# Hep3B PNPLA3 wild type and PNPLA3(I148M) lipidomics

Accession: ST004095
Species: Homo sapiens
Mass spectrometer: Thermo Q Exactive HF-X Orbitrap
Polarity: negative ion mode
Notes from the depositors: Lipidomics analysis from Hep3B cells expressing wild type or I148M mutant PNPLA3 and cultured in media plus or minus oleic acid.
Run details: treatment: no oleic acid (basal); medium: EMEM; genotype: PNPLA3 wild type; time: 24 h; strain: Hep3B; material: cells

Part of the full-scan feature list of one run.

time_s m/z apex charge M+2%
53 248.9603 1.2e6 1 2
53 316.9477 6.1e5 - -
54 244.9079 3.8e5 1 98
56 429.0800 5.6e5 1 4
58 305.1183 7.8e5 1 3
58 411.1601 4.4e5 1 5
63 433.1403 3.9e5 1 -
69 265.1479 1.2e6 1 4
71 376.0676 8.9e5 1 1
71 262.0747 7.6e5 1 -
71 293.1759 3.6e5 1 -
78 311.1687 4.6e5 1 5
80 265.1480 1.1e6 1 -
92 309.1742 4.3e5 1 -
97 555.2730 3.8e5 1 7
112 538.3152 3.9e5 1 7
116 500.2785 4.2e5 1 5
132 509.2885 5.8e5 1 6
154 540.3308 1.5e7 1 6
155 480.3096 1.6e6 1 5
158 452.2782 6.7e6 1 4
158 226.9781 6.2e5 - -
163 573.3902 1.2e7 1 6
163 566.3463 3.0e6 1 6
163 513.3688 1.0e6 1 6
163 248.9725 9.4e5 - -
164 572.3840 7.8e5 - -
166 485.3378 5.7e6 1 5
167 478.2938 3.1e6 1 3
167 484.3316 4.0e5 - -
192 554.3465 4.6e5 1 7
239 568.3620 1.5e7 1 6
240 508.3406 1.3e6 1 6
243 226.9781 5.7e5 1 -
244 480.3095 1.2e7 1 4
244 248.9602 2.6e6 - -
244 594.3778 4.5e5 1 8
317 226.9782 5.7e5 - -
327 248.9602 3.2e6 - -
327 813.5979 2.4e6 1 15
327 859.5877 8.4e5 1 24
327 793.6292 7.2e5 1 15
327 281.2486 4.7e5 1 -
327 762.6007 4.0e5 1 17
327 384.9353 3.6e5 - -
328 746.6141 4.2e5 1 8
357 465.3044 2.2e6 1 3
371 813.5984 8.3e5 1 15
371 745.6110 8.1e5 - -
394 745.6109 9.6e5 1 -
406 492.3462 6.1e5 1 -
429 813.5983 1.7e6 1 12
429 859.5881 8.1e5 1 23
430 793.6297 6.2e5 1 12
430 384.9354 3.6e5 1 -
451 865.5033 5.6e6 1 17
451 813.5982 1.6e6 1 -
451 793.6296 5.0e5 1 10
457 791.4877 9.5e5 1 16
457 562.3881 4.0e5 1 8
465 536.3724 4.4e5 1 8
473 867.5189 3.7e5 1 14
476 817.5033 4.5e5 1 15
486 776.4995 4.1e5 1 22
499 867.5188 7.3e5 1 17
505 381.3375 4.3e5 1 -
506 855.5035 9.0e5 1 15
508 228.9055 5.4e5 - -
512 796.5141 1.5e6 1 14
518 446.3766 4.1e5 1 6
519 708.4610 4.7e5 1 10
527 793.5031 2.8e6 1 18
528 1167.7009 4.3e5 1 22
529 734.4766 2.7e6 1 12
531 855.5033 2.1e6 1 14
531 769.5716 9.2e5 1 13
532 248.9602 4.0e6 - -
533 226.9782 8.0e5 - -
534 719.4879 7.5e5 1 13
537 819.5188 1.3e7 1 14
537 793.6292 1.2e6 1 13
538 719.5350 6.5e6 1 11
538 813.5981 2.9e6 1 13
538 881.5190 2.1e6 1 17
539 659.5126 3.6e5 1 -
541 780.4828 5.2e5 1 -
545 745.5035 2.0e6 1 13
548 869.5190 9.2e5 1 14
549 822.5298 3.6e6 1 -
550 769.5716 6.1e5 - -
550 704.4666 5.1e5 1 12
551 722.4984 1.6e7 1 11
551 662.4767 5.3e5 1 -
551 790.4856 5.2e5 1 -
553 212.9788 3.9e5 - -
554 745.5507 1.2e7 1 12
554 845.5342 4.2e5 1 26
554 813.5388 3.7e5 1 17
554 685.5281 6.9e5 - -
556 734.4771 5.0e6 1 14
558 810.5308 5.1e5 1 20
558 898.5610 4.2e5 1 22
559 848.5451 2.9e6 1 16
559 778.5150 1.2e6 1 17
561 821.5343 4.3e5 - -
563 748.5141 1.6e7 1 12
563 688.4910 5.4e5 1 11
563 816.5015 5.2e5 1 16
565 940.5676 5.1e5 1 21
566 881.5190 1.4e7 1 16
566 760.4927 1.1e7 1 13
566 949.5066 4.5e5 1 -
567 771.5187 8.3e5 - -
570 798.5298 6.0e6 1 13
570 836.5461 4.4e5 1 21
571 907.5347 4.9e6 1 17
571 660.4615 1.2e6 1 -
577 806.4984 9.4e6 1 20
578 710.4772 3.0e6 1 15
578 564.4035 9.2e5 1 7
580 774.5296 1.0e7 - -
580 824.5453 6.4e6 1 17
580 772.5187 6.8e5 - -
580 874.5611 5.0e5 1 19
580 686.4769 2.8e6 1 -
582 833.5185 4.9e6 1 11
582 775.5329 4.6e6 1 7
583 832.5141 3.8e6 - -
587 857.5190 4.8e7 1 14
587 925.5068 1.1e6 1 13
587 231.9314 9.0e5 - -
587 1084.6639 6.5e5 1 27
588 1271.7474 1.8e6 1 30
588 786.5070 9.0e5 1 19
588 759.5194 5.4e5 - -
588 693.4715 4.5e5 1 -
588 736.4925 1.2e7 1 14
588 733.5506 5.6e6 1 10
588 673.5281 3.6e5 1 -
591 883.5349 5.0e7 1 16
591 725.6419 9.4e5 - -
591 821.5352 8.8e5 1 -
591 1768.0743 3.7e5 1 55
593 951.5219 1.4e6 1 19
593 1019.5091 4.0e5 1 -
594 859.5853 3.7e5 1 -
596 762.5055 8.4e5 1 21
596 800.5456 4.5e6 1 14
596 909.5506 1.4e6 1 -
598 782.4985 6.4e6 1 14
598 732.4829 3.6e6 1 12
598 836.5457 6.4e5 1 17
599 719.4878 1.8e6 1 -
600 248.9603 2.5e6 1 -
602 745.5038 8.8e5 1 -
603 736.5176 3.5e6 1 11
603 712.4930 3.1e6 1 14
604 859.5349 1.4e6 1 17
605 808.5142 3.6e6 1 17
605 748.4889 6.9e5 1 -
606 862.5616 5.6e5 1 -
607 824.5456 3.9e7 1 15
607 892.5327 1.1e6 1 16
607 764.5290 9.6e5 1 -
607 769.5036 4.7e5 1 -
609 758.4985 1.8e6 1 16
611 1068.6691 4.9e6 1 23
612 762.5336 4.1e6 1 -
614 774.5065 1.3e6 1 16
614 833.5192 1.0e6 - -
614 721.5037 7.1e5 - -
614 850.5609 9.6e6 1 17
614 895.5348 6.9e5 1 -
614 871.5350 5.0e5 1 19
617 736.4929 2.4e7 1 13
618 828.5636 2.1e6 1 13
618 804.4801 6.8e5 1 -
618 821.5349 6.6e5 1 -
620 812.5461 1.5e6 1 15
621 674.4771 3.6e5 1 12
622 859.5351 5.3e6 1 16
623 762.5072 2.5e7 1 13
623 729.6161 6.2e6 1 14
623 747.5185 4.6e6 - -
624 830.4941 6.9e5 1 -
626 719.5871 4.5e5 1 43
627 797.6033 7.9e6 1 -
627 883.5351 4.9e6 1 -
627 622.4668 1.6e6 1 10
627 554.4791 1.5e6 1 8
627 820.5144 1.1e6 1 -
627 843.5932 7.0e5 1 -
628 724.4932 1.1e6 1 9
628 847.5355 7.0e5 1 -
628 739.5111 6.2e5 1 -
629 838.5616 1.5e6 1 16
629 700.4930 1.1e6 1 15
629 760.5585 5.6e5 1 -
630 773.5346 1.2e7 - -
630 799.6099 1.1e6 - -
630 906.6169 5.0e5 1 19
630 885.5498 4.5e6 1 17
630 909.5510 1.2e6 1 16
630 753.5427 9.0e5 1 13
630 383.3533 4.4e5 1 -
631 762.5327 1.0e6 - -
631 833.5191 3.8e5 - -
632 788.5463 2.9e6 1 16
633 777.6344 1.9e6 1 15
634 774.5351 7.3e6 1 -
634 709.6472 2.0e6 1 13
634 763.5362 4.5e5 - -
635 784.5142 2.4e6 1 13
636 871.5349 4.9e6 1 16
636 750.5064 3.4e6 1 11
637 897.5505 1.7e6 1 16
637 746.4982 7.8e5 - -
638 815.5552 2.7e6 1 13
638 1450.1331 2.0e6 1 45
638 725.6424 8.6e5 1 -
639 747.5668 1.0e8 1 12
639 687.5440 6.2e6 1 10
639 808.5121 1.2e6 1 -
639 741.6485 4.1e5 - -
639 877.5243 4.0e5 1 -
639 798.6066 2.1e6 1 7
640 740.5476 1.4e7 1 10
640 739.5421 8.7e5 - -
640 810.5293 7.7e5 1 -
640 1443.1125 4.5e5 1 29
641 648.4825 2.0e6 1 7
641 814.5604 1.3e6 - -
642 580.4949 2.8e6 1 9
642 1553.1280 5.5e5 1 56
644 850.5612 3.8e7 1 16
644 918.5489 9.1e5 1 15
646 777.6330 5.8e5 - -
646 1556.0893 7.0e5 1 47
647 876.5768 6.9e6 1 17
647 782.6386 4.8e6 1 13
647 659.5139 1.5e6 1 -
647 690.5083 1.3e6 - -
647 710.6502 4.6e5 - -
647 473.2826 3.8e5 1 -
648 750.5301 4.7e7 1 11
648 729.6161 4.8e6 1 14
648 818.5179 1.1e6 1 -
649 773.5346 2.8e6 - -
649 745.6110 2.1e6 1 13
649 733.5031 4.6e5 1 -
649 365.3425 3.9e5 - -
650 799.5502 3.4e6 - -
650 726.5088 1.3e6 1 12
650 1456.0596 7.6e5 1 46
650 713.4966 4.2e5 1 -
650 563.2283 3.9e5 1 49
651 744.5643 4.0e6 1 14
651 248.9603 2.5e6 1 -
651 761.5338 4.0e5 - -
651 796.5140 4.0e5 - -
651 698.5581 3.7e5 - -
653 812.5511 1.3e6 1 -
653 691.5119 5.8e5 - -
654 1468.0381 8.8e5 1 46
655 859.5351 2.2e6 1 -
655 830.4964 1.2e6 1 19
656 762.5087 9.1e7 1 13
656 1526.0228 7.2e5 1 67
657 1482.0744 6.5e5 1 60
657 838.5598 4.9e5 1 -
658 1494.0537 2.6e6 1 39
658 773.5819 2.2e6 1 17
658 887.5575 4.5e5 - -
658 1552.0407 4.4e5 1 52
660 716.5217 3.7e6 1 11
660 1508.0906 3.3e6 1 43
660 662.4774 8.6e5 1 -
660 770.2805 4.2e5 - -
661 776.5457 1.6e8 1 13
661 788.5242 6.1e7 1 15
661 885.5506 2.7e6 1 -
661 1520.0696 2.2e6 1 48
661 844.5327 2.1e6 1 16
661 856.5126 7.2e5 1 -
661 776.1547 6.0e5 2 -
661 782.8870 4.8e5 - -
661 847.5367 3.7e5 - -
661 1546.0848 4.4e5 1 51
661 1578.0578 4.2e5 1 -
662 214.5044 5.1e5 - -
663 776.6120 9.5e5 - -
664 909.5501 1.0e7 1 18
664 1534.1058 1.2e6 1 52
664 1570.0866 5.1e5 1 -
666 1558.1066 2.1e6 1 60
667 894.5483 1.2e6 1 17
667 1584.1218 1.2e6 1 54
668 826.5614 9.2e7 1 15
668 1608.1211 1.0e6 1 70
668 767.5437 1.0e6 1 -
668 742.5400 8.6e5 - -
669 826.4881 4.9e5 - -
670 1634.1371 4.5e5 1 51
672 688.4929 2.0e7 1 11
672 214.5013 3.8e5 - -
673 852.5766 2.7e7 1 16
673 920.5650 4.7e5 1 -
674 861.5503 8.2e6 1 15
674 792.5549 5.1e5 1 -
674 787.5511 3.9e5 - -
674 860.5456 6.0e5 - -
675 873.5504 5.3e5 1 -
676 834.5299 3.0e7 1 16
678 714.5088 2.3e7 1 -
678 749.5816 1.5e6 1 16
678 1470.0543 9.1e5 1 72
678 840.5530 6.4e5 1 -
678 1521.0727 4.9e5 - -
678 1574.0394 4.4e5 1 57
678 214.5041 4.3e5 - -
678 1546.0846 4.1e5 1 -
679 738.5089 1.2e8 1 12
679 806.4964 1.3e6 1 17
679 1478.0236 9.4e5 1 80
679 636.4830 4.3e5 1 -
679 738.1380 3.9e5 1 -
680 1496.0698 1.6e6 1 44
680 568.4947 1.5e6 1 -
680 899.5652 6.0e5 1 -
680 1454.0241 5.3e5 1 -
681 802.5612 6.0e7 1 14
681 760.5143 8.9e6 1 -
681 1504.0386 1.1e6 1 43
682 721.5033 3.1e6 1 11
682 1625.0616 5.5e5 1 47
682 1561.1245 3.9e5 - -
684 231.9314 2.4e6 - -
684 1522.0851 1.3e6 1 41
684 1643.1126 1.3e6 1 59
684 214.5009 5.5e5 - -
685 885.5507 1.9e8 1 16
685 1651.0805 1.8e6 1 65
685 953.5377 1.4e6 1 23
685 1772.1052 1.3e6 1 70
685 886.0356 7.5e5 1 -
685 1618.0977 5.8e5 - -
685 1634.0748 4.1e5 - -
685 877.9235 4.0e5 - -
685 221.3873 3.9e5 - -
685 893.2784 3.6e5 - -
686 764.5242 1.0e8 1 14
686 747.5192 1.6e7 1 11
686 1530.0545 9.2e5 1 53
686 214.5034 3.6e5 - -
687 832.5115 1.2e6 1 -
687 1549.1032 6.0e5 1 -
687 849.5488 5.3e5 - -
687 1669.1248 4.2e5 1 43
688 1548.0983 3.8e5 - -
690 911.5662 4.4e6 1 18
690 786.5299 2.2e6 - -
690 870.5487 8.1e5 1 16
690 848.5451 7.8e5 - -
691 790.5385 7.6e6 1 14
695 714.5088 2.4e7 1 12
695 761.5798 1.0e6 1 15
695 782.4963 6.9e5 1 -
696 773.5347 1.2e6 1 -
696 814.5602 6.4e5 1 -
699 810.5299 2.1e7 1 15
699 808.5119 8.4e5 1 -
700 740.5246 3.1e7 1 13
700 864.5773 6.2e5 - -
702 840.5773 9.3e5 1 -
703 746.5141 3.5e6 - -
703 726.5088 5.1e5 1 15
703 836.5450 8.5e6 1 15
704 764.5477 7.3e6 1 13
706 772.5297 1.5e6 - -
706 865.5917 1.0e6 - -
707 797.6053 3.7e7 1 13
707 796.5992 2.3e6 - -
708 776.5219 2.1e6 1 -
708 873.5506 1.3e6 1 -
708 737.5839 7.4e5 1 12
709 752.5245 2.0e6 1 14
709 825.5490 3.7e5 - -
710 878.5924 2.0e6 1 18
711 828.5770 2.4e7 1 15
711 786.5302 3.0e6 1 15
712 790.5624 2.6e7 1 13
712 852.5768 7.0e6 1 -
712 824.5459 7.3e5 - -
712 858.5501 6.6e5 1 -
712 896.5640 6.5e5 1 -
713 861.5505 2.6e6 1 15
714 1096.7004 4.6e5 1 27
714 582.5106 3.7e5 1 -
715 709.5527 3.2e6 1 11
716 854.5917 8.0e6 1 16
